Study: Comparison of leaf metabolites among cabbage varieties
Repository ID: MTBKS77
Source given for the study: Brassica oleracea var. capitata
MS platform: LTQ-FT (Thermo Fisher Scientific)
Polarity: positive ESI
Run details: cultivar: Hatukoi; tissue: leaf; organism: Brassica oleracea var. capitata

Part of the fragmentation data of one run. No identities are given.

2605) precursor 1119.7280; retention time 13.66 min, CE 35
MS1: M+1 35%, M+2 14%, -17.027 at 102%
(1070.303,85)
(1014.821,49)
(963.453,48)
(923.537,58)
(891.296,27)
(878.682,100)

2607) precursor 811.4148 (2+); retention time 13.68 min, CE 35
(1222.600,6)
(1221.602,6)
(1165.551,18)
(1164.584,14)
(1066.518,8)
(1065.469,6)
(995.438,3)
(801.827,6)
(793.966,6)
(793.311,8)
(788.940,5)
(788.182,17)
(737.919,4)
(737.029,100)
(736.349,45)
(728.053,6)
(723.545,5)
(722.784,14)
(680.884,12)
(680.123,61)
(667.008,4)
(666.130,11)

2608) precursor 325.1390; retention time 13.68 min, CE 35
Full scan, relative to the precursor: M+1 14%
(307.847,67)
(307.222,18)
(269.225,52)
(268.141,100)
(212.223,4)
(146.074,95)

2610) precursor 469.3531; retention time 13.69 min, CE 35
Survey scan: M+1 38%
(450.907,26)
(444.459,17)
(439.518,61)
(423.088,40)
(420.176,66)
(408.693,21)
(407.297,17)
(401.717,26)
(395.091,36)
(356.091,58)
(350.106,25)
(340.078,21)
(336.163,38)
(321.049,27)
(307.199,100)
(291.935,23)
(289.201,40)
(284.079,38)
(261.076,13)
(251.140,62)
(192.165,13)
(136.131,30)

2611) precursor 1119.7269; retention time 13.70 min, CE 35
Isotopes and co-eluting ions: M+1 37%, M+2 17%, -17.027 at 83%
(1075.661,100)
(1031.496,66)
(486.274,44)

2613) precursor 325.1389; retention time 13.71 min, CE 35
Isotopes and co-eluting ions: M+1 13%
(307.786,83)
(307.035,8)
(269.280,8)
(268.199,21)
(146.171,100)

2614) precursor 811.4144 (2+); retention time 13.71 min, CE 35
(1222.641,5)
(1221.592,7)
(1166.532,4)
(1165.571,12)
(1164.546,14)
(1066.500,6)
(1065.501,6)
(801.708,7)
(793.586,7)
(788.532,13)
(787.858,8)
(737.482,20)
(736.608,100)
(727.959,6)
(723.050,9)
(722.300,5)
(681.007,11)
(680.110,46)
(666.560,7)
(665.864,7)

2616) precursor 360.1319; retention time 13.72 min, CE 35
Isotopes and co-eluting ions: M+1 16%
(181.018,100)
(163.116,5)
(135.072,9)
(117.115,7)

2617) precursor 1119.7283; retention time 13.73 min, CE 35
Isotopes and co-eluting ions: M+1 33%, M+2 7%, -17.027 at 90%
(1102.110,93)
(877.649,64)
(611.680,100)
(562.469,84)

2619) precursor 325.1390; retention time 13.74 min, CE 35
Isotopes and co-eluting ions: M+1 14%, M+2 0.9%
(307.905,88)
(306.982,9)
(269.224,3)
(268.216,11)
(146.131,100)

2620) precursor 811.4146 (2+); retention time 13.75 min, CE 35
(1222.579,5)
(1221.550,6)
(1166.507,4)
(1165.569,11)
(1164.531,18)
(1066.422,5)
(1065.518,6)
(994.408,6)
(802.197,5)
(801.452,4)
(794.033,4)
(793.238,7)
(788.164,21)
(737.539,23)
(736.638,100)
(727.692,4)
(722.718,14)
(681.042,11)
(680.134,54)
(666.556,7)
(665.823,7)

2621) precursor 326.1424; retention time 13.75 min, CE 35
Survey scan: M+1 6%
(308.789,100)
(281.987,14)
(270.152,11)
(269.216,26)
(146.098,48)

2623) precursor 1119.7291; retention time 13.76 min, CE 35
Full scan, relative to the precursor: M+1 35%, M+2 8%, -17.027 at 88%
(1091.958,100)
(734.438,39)

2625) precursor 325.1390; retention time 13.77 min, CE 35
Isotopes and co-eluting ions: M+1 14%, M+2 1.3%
(307.856,78)
(307.104,14)
(269.218,5)
(268.158,9)
(146.100,100)

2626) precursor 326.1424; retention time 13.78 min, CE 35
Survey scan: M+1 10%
(308.783,100)
(307.752,15)
(282.144,8)
(269.303,26)
(268.129,5)
(146.168,52)

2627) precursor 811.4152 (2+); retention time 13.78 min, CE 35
(1222.579,5)
(1221.584,5)
(1166.672,4)
(1165.564,12)
(1164.584,14)
(1066.472,4)
(1065.480,8)
(994.387,3)
(801.710,4)
(793.658,9)
(789.032,4)
(788.218,16)
(737.432,18)
(736.627,100)
(727.683,4)
(723.033,10)
(722.400,5)
(680.995,10)
(680.095,48)
(666.538,10)
(665.846,4)

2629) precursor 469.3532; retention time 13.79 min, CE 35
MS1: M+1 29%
(460.742,15)
(452.397,25)
(451.279,96)
(450.491,30)
(441.992,8)
(438.859,100)
(436.810,13)
(428.077,10)
(394.331,32)
(389.029,25)
(378.978,19)
(365.229,8)
(339.957,8)
(336.999,8)
(329.947,9)
(321.978,11)
(307.088,70)
(304.263,11)
(261.114,24)
(235.074,10)
(214.938,18)
(181.192,20)

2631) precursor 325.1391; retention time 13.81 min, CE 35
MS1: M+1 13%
(307.753,91)
(306.673,7)
(269.273,10)
(268.216,24)
(146.092,100)

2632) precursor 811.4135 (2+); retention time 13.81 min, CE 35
(1222.572,5)
(1221.632,6)
(1166.637,3)
(1165.556,12)
(1164.593,18)
(1066.461,4)
(1065.472,7)
(994.442,5)
(801.673,5)
(793.646,8)
(792.747,3)
(788.971,4)
(788.133,18)
(737.449,18)
(736.581,100)
(727.985,6)
(723.097,9)
(722.369,6)
(680.924,10)
(680.085,51)
(666.115,13)

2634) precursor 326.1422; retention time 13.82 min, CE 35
(308.831,100)
(307.760,22)
(305.962,3)
(285.308,3)
(284.204,3)
(283.052,4)
(282.052,57)
(280.108,3)
(270.239,28)
(269.318,73)
(268.327,23)
(233.046,6)
(213.000,3)
(147.156,63)
(146.033,44)

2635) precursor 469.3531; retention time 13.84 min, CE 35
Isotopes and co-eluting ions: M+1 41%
(452.317,20)
(451.176,47)
(442.442,15)
(436.867,27)
(433.228,12)
(423.185,41)
(413.194,20)
(407.714,36)
(395.661,26)
(387.446,21)
(383.271,15)
(370.893,29)
(364.889,26)
(350.769,13)
(337.127,13)
(334.925,100)
(321.060,47)
(320.297,20)
(311.273,20)
(307.320,48)
(289.074,22)
(227.211,14)

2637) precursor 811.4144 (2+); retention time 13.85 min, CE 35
(1222.619,4)
(1221.568,5)
(1166.578,3)
(1165.622,12)
(1164.641,19)
(1066.477,6)
(1065.548,7)
(995.525,3)
(994.526,4)
(801.633,5)
(793.834,4)
(793.055,5)
(788.965,6)
(788.144,23)
(737.484,21)
(736.608,100)
(727.972,5)
(722.706,16)
(680.986,9)
(680.099,51)
(666.041,13)

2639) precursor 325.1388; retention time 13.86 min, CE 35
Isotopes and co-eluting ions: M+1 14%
(307.844,21)
(269.274,62)
(268.227,100)
(146.183,22)

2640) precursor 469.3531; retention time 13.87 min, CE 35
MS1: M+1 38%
(451.263,100)
(440.787,30)
(425.736,48)
(422.887,16)
(413.205,25)
(401.147,14)
(366.897,10)
(353.191,19)
(341.040,19)
(335.291,35)
(325.104,10)
(321.112,20)
(317.054,11)
(311.203,29)
(308.227,12)
(306.876,95)
(289.239,52)
(270.792,26)
(264.961,12)
(245.104,18)
(218.185,24)
(192.232,32)

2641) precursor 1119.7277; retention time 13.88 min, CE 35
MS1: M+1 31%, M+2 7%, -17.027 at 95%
(987.900,86)
(985.247,82)
(904.069,100)
(730.432,84)
(721.499,44)

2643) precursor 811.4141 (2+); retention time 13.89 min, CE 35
(1222.624,4)
(1221.615,6)
(1166.562,3)
(1165.551,10)
(1164.553,16)
(1066.525,4)
(1065.477,8)
(994.444,4)
(801.690,5)
(794.039,4)
(793.213,8)
(788.987,4)
(788.136,21)
(737.461,14)
(736.601,100)
(727.723,3)
(722.573,12)
(680.598,27)
(679.879,28)
(666.117,12)

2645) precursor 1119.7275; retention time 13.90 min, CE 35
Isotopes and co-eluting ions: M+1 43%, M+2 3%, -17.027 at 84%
(1107.700,27)
(1102.228,35)
(1091.903,100)
(987.577,78)
(755.329,34)
(712.143,8)
(643.322,12)

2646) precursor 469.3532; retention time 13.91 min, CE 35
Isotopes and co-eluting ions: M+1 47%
(460.885,32)
(457.067,85)
(451.815,49)
(450.948,100)
(440.954,51)
(432.954,57)
(426.495,44)
(424.827,95)
(422.985,39)
(412.460,36)
(409.249,43)
(388.850,42)
(348.712,34)
(337.091,35)
(335.023,94)
(320.273,28)
(317.097,22)
(307.079,87)
(289.158,33)
(272.105,19)
(261.028,55)
(237.960,20)

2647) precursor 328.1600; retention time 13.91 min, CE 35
(310.739,91)
(309.690,8)
(284.040,20)
(166.058,100)
(149.047,40)
(148.127,15)
(118.125,38)

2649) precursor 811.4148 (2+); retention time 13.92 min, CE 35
(1222.580,6)
(1221.724,6)
(1166.617,5)
(1165.607,13)
(1164.591,16)
(1066.559,6)
(1065.467,7)
(995.489,3)
(801.751,5)
(793.784,7)
(793.094,5)
(788.502,16)
(737.417,21)
(736.665,100)
(727.725,4)
(723.523,4)
(722.713,12)
(681.028,7)
(680.165,51)
(666.107,13)

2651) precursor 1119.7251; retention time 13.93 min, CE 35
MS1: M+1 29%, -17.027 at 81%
(1101.407,52)
(1092.671,100)
(1087.206,77)
(1026.418,54)
(1008.236,26)
(987.307,24)
(951.767,59)
(941.079,33)
(833.533,21)
(626.397,39)
(549.409,44)

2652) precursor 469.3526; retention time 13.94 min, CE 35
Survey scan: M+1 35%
(459.822,19)
(450.993,100)
(444.503,38)
(442.443,54)
(433.853,8)
(424.103,10)
(423.454,15)
(412.402,36)
(405.867,20)
(404.327,13)
(372.182,11)
(370.149,13)
(352.908,17)
(340.106,15)
(338.259,7)
(335.867,8)
(335.049,28)
(307.088,14)
(305.277,16)
(289.306,10)
(261.192,20)
(237.120,29)

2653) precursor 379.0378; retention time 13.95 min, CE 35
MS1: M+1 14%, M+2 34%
(311.022,100)
(309.994,33)

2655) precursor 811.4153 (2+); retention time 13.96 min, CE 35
(1222.634,7)
(1221.724,5)
(1166.668,4)
(1165.577,17)
(1164.525,15)
(1066.530,6)
(1065.572,8)
(995.315,4)
(802.157,4)
(793.845,8)
(789.015,6)
(788.257,17)
(737.918,4)
(737.018,100)
(736.310,25)
(728.035,4)
(723.633,4)
(722.810,17)
(681.123,13)
(680.239,48)
(666.868,6)
(666.182,14)

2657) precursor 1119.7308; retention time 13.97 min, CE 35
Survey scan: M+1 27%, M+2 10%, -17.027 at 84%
(1031.491,90)
(987.583,25)
(986.606,100)
(690.068,11)
(673.248,19)

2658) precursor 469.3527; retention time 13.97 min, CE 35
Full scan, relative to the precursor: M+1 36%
(459.729,34)
(451.981,25)
(451.136,100)
(424.115,18)
(423.231,37)
(416.089,30)
(413.130,15)
(409.978,31)
(404.853,20)
(396.419,26)
(387.370,19)
(373.407,19)
(356.879,16)
(354.875,15)
(337.069,30)
(322.129,42)
(310.017,12)
(307.007,16)
(296.987,12)
(286.167,36)
(244.259,20)
(148.072,12)

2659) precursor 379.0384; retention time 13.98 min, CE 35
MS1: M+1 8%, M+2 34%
(310.950,100)
(309.919,32)

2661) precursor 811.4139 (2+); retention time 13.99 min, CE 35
(1222.570,5)
(1221.565,7)
(1166.696,5)
(1165.584,16)
(1164.534,21)
(1066.529,7)
(1065.529,9)
(994.374,5)
(801.774,8)
(794.017,7)
(793.177,11)
(788.949,7)
(788.134,24)
(737.035,100)
(736.355,66)
(723.528,4)
(722.635,17)
(681.041,11)
(680.420,36)
(679.809,39)
(667.032,5)
(666.097,16)

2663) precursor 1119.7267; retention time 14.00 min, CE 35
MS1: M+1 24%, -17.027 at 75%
(1073.897,62)
(1049.676,40)
(1040.507,100)
(1016.780,18)
(990.460,76)
(987.285,24)
(963.066,15)
(933.390,95)
(866.727,17)
(828.769,56)
(795.640,54)
(772.492,76)
(626.263,60)
(344.343,15)

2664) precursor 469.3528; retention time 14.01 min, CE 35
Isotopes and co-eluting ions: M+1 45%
(452.164,15)
(451.256,100)
(438.896,5)
(425.162,3)
(423.350,4)
(422.747,11)
(412.920,14)
(403.455,25)
(379.097,7)
(364.067,4)
(353.277,6)
(339.979,7)
(311.173,6)
(306.258,7)
(301.702,11)
(284.220,3)
(187.061,3)
(173.079,4)

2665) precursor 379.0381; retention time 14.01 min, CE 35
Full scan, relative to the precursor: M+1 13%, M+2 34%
(310.947,100)
(309.983,31)

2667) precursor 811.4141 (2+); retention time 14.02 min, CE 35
(1222.624,9)
(1221.542,10)
(1166.604,6)
(1165.561,17)
(1164.525,20)
(1066.606,7)
(1065.538,10)
(994.433,6)
(801.747,8)
(793.610,16)
(792.780,3)
(789.041,7)
(788.177,28)
(737.040,100)
(736.288,76)
(727.670,6)
(722.741,16)
(714.611,3)
(680.880,10)
(680.095,74)
(666.118,18)
(308.267,5)

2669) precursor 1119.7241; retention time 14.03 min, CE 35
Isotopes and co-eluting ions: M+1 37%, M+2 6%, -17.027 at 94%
(1101.285,7)
(1075.099,18)
(1069.250,21)
(1062.745,13)
(992.632,9)
(987.398,100)
(943.037,11)
(755.683,13)
(712.247,5)
(690.399,26)
(624.808,5)

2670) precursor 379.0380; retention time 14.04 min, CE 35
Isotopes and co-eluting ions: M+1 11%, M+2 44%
(310.961,100)
(309.970,33)

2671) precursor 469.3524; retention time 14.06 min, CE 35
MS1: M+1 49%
(456.905,33)
(451.998,45)
(451.065,100)
(445.921,9)
(440.973,11)
(435.923,13)
(433.119,6)
(383.900,19)
(376.961,11)
(352.078,19)
(350.878,12)
(349.770,10)
(341.400,15)
(334.909,12)
(325.193,12)
(310.216,17)
(306.942,13)
(287.077,18)
(258.186,13)
(253.152,9)
(211.972,8)
(171.140,10)

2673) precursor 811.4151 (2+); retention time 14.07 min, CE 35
(1222.637,7)
(1221.567,10)
(1165.593,18)
(1164.550,23)
(1066.516,5)
(1065.542,10)
(994.393,4)
(801.687,10)
(793.713,10)
(792.865,4)
(788.988,8)
(788.162,24)
(737.017,100)
(736.320,65)
(727.747,6)
(722.815,21)
(681.013,16)
(680.126,69)
(666.541,12)
(665.790,9)
(456.220,4)
(308.285,4)

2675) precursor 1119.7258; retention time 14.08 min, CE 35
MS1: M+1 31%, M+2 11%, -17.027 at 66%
(1086.923,45)
(1065.833,37)
(1065.072,21)
(1061.326,45)
(1045.003,52)
(1035.390,24)
(987.134,100)
(969.283,79)
(916.182,22)
(850.501,51)
(792.146,43)
(772.474,20)
(712.031,27)
(660.812,32)
(649.205,17)
(644.397,23)
(626.289,26)
(567.462,28)
(479.416,77)
(476.225,15)
(440.935,56)
(344.308,32)

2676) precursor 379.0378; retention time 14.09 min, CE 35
(310.999,100)
(310.006,36)

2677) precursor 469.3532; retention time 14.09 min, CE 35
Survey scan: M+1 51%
(460.345,23)
(455.852,9)
(451.918,9)
(451.023,100)
(439.334,4)
(433.177,4)
(425.264,20)
(423.286,3)
(412.844,11)
(405.199,8)
(384.903,5)
(354.377,5)
(330.102,9)
(306.324,8)
(292.088,7)
(256.821,4)
(235.192,9)

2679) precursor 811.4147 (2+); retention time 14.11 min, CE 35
(1222.549,7)
(1221.568,4)
(1166.682,4)
(1165.607,15)
(1164.602,11)
(1066.493,6)
(1065.415,5)
(994.362,4)
(801.742,3)
(794.062,6)
(793.359,7)
(789.100,9)
(788.282,17)
(737.478,33)
(736.692,100)
(728.538,4)
(723.129,10)
(722.283,3)
(680.958,15)
(680.171,48)
(666.111,11)

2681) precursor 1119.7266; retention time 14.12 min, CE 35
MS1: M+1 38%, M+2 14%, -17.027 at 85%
(1101.068,13)
(1083.268,12)
(1075.359,21)
(1021.180,12)
(1018.148,16)
(987.432,100)
(905.137,19)
(794.523,21)
(792.034,11)
(773.169,14)
(712.586,11)
(643.066,8)
(626.358,8)
(625.370,7)
(589.173,22)
(563.247,16)
(558.488,17)

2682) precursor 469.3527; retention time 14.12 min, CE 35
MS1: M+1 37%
(454.174,73)
(452.237,29)
(451.544,43)
(450.808,86)
(443.914,100)
(436.475,37)
(432.163,22)
(412.355,81)
(409.350,43)
(405.232,17)
(404.258,57)
(388.944,19)
(381.277,17)
(370.900,44)
(368.678,21)
(361.370,38)
(339.923,22)
(338.137,24)
(337.271,30)
(307.206,45)
(293.341,17)
(160.968,28)

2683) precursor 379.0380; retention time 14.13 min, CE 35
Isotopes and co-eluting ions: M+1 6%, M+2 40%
(310.955,100)
(310.059,44)

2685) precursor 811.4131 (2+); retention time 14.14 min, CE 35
(1222.541,4)
(1221.565,7)
(1165.591,10)
(1164.596,14)
(1066.495,6)
(1065.497,7)
(994.400,4)
(801.750,4)
(793.822,5)
(793.120,5)
(788.563,14)
(787.865,7)
(737.537,14)
(736.678,100)
(727.727,4)
(723.039,11)
(722.347,5)
(680.981,9)
(680.102,47)
(666.161,12)

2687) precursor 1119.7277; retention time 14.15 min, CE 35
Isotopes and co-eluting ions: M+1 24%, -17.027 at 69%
(1101.293,52)
(1092.766,30)
(1021.468,6)
(1020.392,10)
(1011.336,11)
(987.615,100)
(986.500,18)
(969.729,20)
(943.393,35)
(915.956,36)
(887.073,32)
(886.205,61)
(792.615,19)
(772.318,13)
(755.582,7)
(691.329,17)
(683.414,21)
(654.213,19)
(644.119,26)
(476.159,5)
(429.302,23)
(344.187,63)

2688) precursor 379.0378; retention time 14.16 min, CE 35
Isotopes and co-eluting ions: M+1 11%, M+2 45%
(311.044,100)
(309.973,33)

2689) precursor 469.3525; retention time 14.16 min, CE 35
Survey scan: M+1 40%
(460.407,41)
(456.829,67)
(450.851,100)
(446.973,27)
(413.806,67)
(400.376,23)
(390.393,28)
(368.950,63)
(364.174,35)
(354.734,84)
(338.390,17)
(331.188,26)
(321.073,30)
(319.956,52)
(308.293,20)
(307.133,37)
(292.155,17)
(268.207,27)
(263.222,89)
(231.041,20)
(208.131,36)
(173.059,22)

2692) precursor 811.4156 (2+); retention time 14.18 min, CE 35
(1222.604,7)
(1221.557,7)
(1165.530,13)
(1164.470,15)
(1066.532,5)
(1065.543,7)
(994.454,4)
(801.778,5)
(793.767,8)
(792.921,4)
(789.127,5)
(788.094,22)
(737.463,24)
(736.589,100)
(727.780,3)
(722.972,10)
(722.367,5)
(681.067,9)
(680.140,54)
(666.031,12)
(538.319,3)

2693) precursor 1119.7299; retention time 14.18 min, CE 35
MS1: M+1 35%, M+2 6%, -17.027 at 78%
(1091.861,5)
(1018.137,7)
(993.279,12)
(987.362,100)
(986.084,5)
(975.390,8)
(967.476,9)
(904.321,21)
(886.064,10)
(776.572,13)
(712.422,10)
(669.274,11)
(643.299,6)
(583.361,17)
(557.942,6)
(542.982,15)
(412.374,12)

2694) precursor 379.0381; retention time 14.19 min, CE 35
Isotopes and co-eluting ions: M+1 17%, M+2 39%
(310.963,100)
(309.980,33)

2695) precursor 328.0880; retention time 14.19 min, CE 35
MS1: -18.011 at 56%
(310.079,15)
(284.041,9)
(165.977,100)
(148.057,20)
(118.153,42)

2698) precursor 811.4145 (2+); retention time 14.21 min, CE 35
(1222.610,8)
(1221.552,4)
(1166.563,5)
(1165.609,15)
(1164.559,15)
(1066.639,7)
(1065.375,4)
(995.612,4)
(994.569,3)
(801.797,6)
(793.678,9)
(788.255,17)
(737.471,27)
(736.713,100)
(728.166,5)
(722.899,15)
(680.481,42)
(679.829,21)
(666.183,14)

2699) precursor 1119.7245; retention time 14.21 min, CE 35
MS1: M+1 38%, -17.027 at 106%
(1102.500,6)
(1078.722,30)
(1028.479,26)
(987.455,100)
(969.419,7)
(788.024,17)
(773.418,21)
(755.315,16)
(748.205,14)
(712.183,12)
(642.629,23)
(625.409,27)
(513.041,27)
(411.361,19)
(345.257,9)
